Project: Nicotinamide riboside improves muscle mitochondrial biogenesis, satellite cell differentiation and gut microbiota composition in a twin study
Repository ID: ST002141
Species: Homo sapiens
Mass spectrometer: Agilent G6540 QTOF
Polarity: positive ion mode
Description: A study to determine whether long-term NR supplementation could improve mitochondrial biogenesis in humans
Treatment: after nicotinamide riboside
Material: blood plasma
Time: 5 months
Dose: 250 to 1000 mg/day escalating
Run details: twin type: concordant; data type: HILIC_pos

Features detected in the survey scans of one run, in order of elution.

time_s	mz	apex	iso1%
572	195.184	6.1e2	-
572	226.179	5.7e2	-
573	395.168	4.9e2	-
573	358.090	4.0e2	-
573	413.265	3.8e2	-
573	279.158	7.1e2	-
573	227.175	5.9e2	-
573	437.350	5.3e2	-
573	150.112	4.7e2	-
573	137.071	4.4e2	-
574	139.048	4.5e2	-
574	257.222	4.5e2	-
574	350.329	8.2e2	-
574	124.039	6.7e2	-
574	166.122	5.1e2	-
575	103.050	5.0e2	-
575	380.334	4.7e2	-
576	565.567	5.0e2	-
576	422.326	4.0e2	-
577	244.190	9.5e2	-
577	538.536	3.8e2	-
577	468.388	7.3e2	-
577	212.145	5.8e2	-
577	364.339	4.4e2	-
578	153.138	4.0e2	-
579	129.101	4.9e2	-
579	675.673	3.9e2	-
579	141.958	1.1e3	-
580	145.985	6.8e2	-
580	229.199	6.4e2	-
580	279.163	6.0e2	-
580	199.142	5.5e2	-
580	243.287	3.9e2	-
581	272.234	5.6e2	-
582	526.431	7.9e2	-
582	614.482	5.1e2	-
582	193.929	4.5e2	-
582	114.065	3.9e2	-
582	336.323	7.0e2	-
582	419.318	4.9e2	-
583	193.145	6.3e2	-
583	273.253	4.9e2	-
584	452.394	4.9e2	-
584	157.170	4.3e2	-
585	288.289	1.2e3	-
585	413.268	5.4e2	-
585	227.176	5.1e2	-
585	226.160	4.3e2	-
585	428.383	3.8e2	-
585	380.337	4.0e2	-
585	369.383	4.0e2	-
586	664.456	7.0e2	-
587	340.350	5.9e2	-
587	143.118	5.7e2	-
587	195.186	4.7e2	-
589	147.056	4.5e2	-
589	214.252	4.1e2	-
589	556.445	3.9e2	-
590	322.285	4.7e2	-
590	325.203	4.8e2	-
590	114.091	4.4e2	-
591	203.064	5.7e2	-
592	226.178	5.1e2	-
592	229.199	4.5e2	-
592	538.540	4.0e2	-
593	123.084	6.3e2	-
594	150.112	5.0e2	-
595	237.232	7.3e2	-
595	266.224	5.5e2	-
595	251.185	4.0e2	-
595	393.291	5.2e2	-
595	177.958	4.9e2	-
596	161.070	4.5e2	-
597	295.213	5.5e2	-
597	124.039	5.3e2	-
597	556.439	4.2e2	-
598	276.195	1.3e3	-
599	350.326	5.7e2	-
599	196.149	5.5e2	-
599	437.345	9.8e2	-
599	123.088	3.9e2	-
600	212.147	6.5e2	-
600	408.368	5.7e2	-
601	340.350	4.8e2	-
601	281.196	4.7e2	-
601	325.201	4.3e2	-
601	237.171	8.3e2	-
601	496.417	4.3e2	-
601	284.295	4.1e2	-
602	310.311	7.1e2	-
602	395.168	5.2e2	-
602	59.073	4.0e2	-
603	316.323	5.8e2	-
604	209.138	5.2e2	-
604	235.091	4.2e2	-
605	208.133	7.5e2	-
605	112.039	6.2e2	-
606	142.097	9.9e2	-
606	212.147	7.2e2	-
606	203.066	4.0e2	-
